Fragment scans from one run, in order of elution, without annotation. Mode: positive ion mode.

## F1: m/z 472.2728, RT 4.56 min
395.2269|96
413.2372|555
431.2482|999
436.2462|33
449.2584|317
467.2694|165
472.2684|31

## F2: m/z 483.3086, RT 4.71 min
132.0519|79
209.1155|114
318.2732|80
365.3531|110
483.3087|999

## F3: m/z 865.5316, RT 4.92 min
80.9481|999
82.9449|70
85.0401|41
109.9581|41
134.0949|40
155.8567|41
400.8257|43
419.9579|53
437.2644|175
473.2517|348
473.3223|448
715.1530|50

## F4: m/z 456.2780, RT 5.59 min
69.0907|59
98.9842|122
155.0106|207
303.6807|65
329.7560|72
397.2384|77
415.2533|760
433.2622|999
451.2751|655

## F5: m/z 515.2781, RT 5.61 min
116.9717|43
174.9898|82
185.0108|111
189.0054|45
203.0211|457
285.1115|39
319.1214|45
341.1763|68
359.1886|44
399.1830|75
413.1998|146
415.2141|999
425.7544|36
431.2102|87
433.2221|142
449.2195|57
469.2435|163
492.2628|38

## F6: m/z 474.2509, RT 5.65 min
153.0409|130
185.0114|105
203.0221|391
219.0684|85
283.1006|91
285.1152|86
337.1464|111
339.1628|197
341.1773|185
357.1725|312
359.1901|249
377.1985|114
399.1826|86
413.1994|392
415.2148|999
433.2245|673
451.2341|499
469.2460|871

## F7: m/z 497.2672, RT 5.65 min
174.9897|92
185.0109|208
189.0050|97
203.0213|789
283.0995|96
337.1461|88
339.1624|182
341.1788|97
357.1717|194
359.1902|91
399.1817|220
413.1997|634
415.2122|999
433.2250|497
433.2668|376
451.2755|234
469.2465|653
474.2523|154

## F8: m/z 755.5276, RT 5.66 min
397.2392|112
415.2526|999
433.2631|357
438.2691|34

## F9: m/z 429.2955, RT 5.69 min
52.0130|85
115.0368|999
149.0961|643
296.8293|123
304.9872|121
379.9333|127
382.0115|123
398.6998|130

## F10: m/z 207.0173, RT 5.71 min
95.0857|39
109.1013|34
115.9641|999
116.9720|53
133.9746|449
147.1166|36
156.9909|63
165.9911|91
184.0016|237

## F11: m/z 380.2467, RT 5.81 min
131.0002|38
170.9951|47
174.9902|97
181.0522|46
185.0109|92
189.0058|234
199.0265|71
203.0214|134
217.0380|39
227.0581|31
321.2102|413
337.1665|62
339.1833|161
339.2207|999
357.2317|522
375.2411|50

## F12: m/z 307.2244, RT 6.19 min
90.9768|128
151.8370|44
220.9061|185
238.9156|50
260.8814|51
264.3121|41
296.1845|39
307.2244|999

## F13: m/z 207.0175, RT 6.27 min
115.9642|999
116.9721|44
133.9747|437
156.9908|57
165.9911|98
184.0017|210

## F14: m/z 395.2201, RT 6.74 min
116.9720|310
116.9845|155
131.0004|162
143.0003|132
145.0158|176
158.9953|255
173.0107|562
174.9900|542
177.0057|397
181.0522|156
189.0058|650
191.0213|172
199.0258|182
203.0211|173
313.1667|265
331.1777|999
349.1891|550
367.1987|190

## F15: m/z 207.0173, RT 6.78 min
115.9641|999
116.9719|39
133.9746|450
156.9907|57
165.9910|83
184.0016|192

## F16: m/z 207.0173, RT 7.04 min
115.9640|999
116.9718|44
133.9745|438
156.9907|60
165.9910|86
184.0014|184

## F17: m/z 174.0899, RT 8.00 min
70.9573|43
92.0370|136
133.0544|57
133.0632|355
144.9202|48
147.0791|73
174.0902|999

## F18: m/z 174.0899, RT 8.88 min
92.0369|467
106.0527|105
133.0634|525
147.0791|74
174.0903|999

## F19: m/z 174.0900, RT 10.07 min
69.8985|51
92.0368|229
106.0523|81
117.0217|53
127.8376|55
133.0634|359
174.0902|999

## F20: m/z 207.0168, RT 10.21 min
115.9640|999
116.9719|48
124.0869|30
133.9745|443
156.9906|60
165.1134|38
165.9909|91
184.0014|205

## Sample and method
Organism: Homo sapiens
Instrument: Q Exactive
Study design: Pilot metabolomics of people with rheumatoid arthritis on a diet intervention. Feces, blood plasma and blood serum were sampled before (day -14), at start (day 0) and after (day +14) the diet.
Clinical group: rheumatoid arthritis
Time: 14 days before diet
Treatment: Rox diet
Material: feces
Title: Pilot Data - Human Rheumatoid arthritis
Tags: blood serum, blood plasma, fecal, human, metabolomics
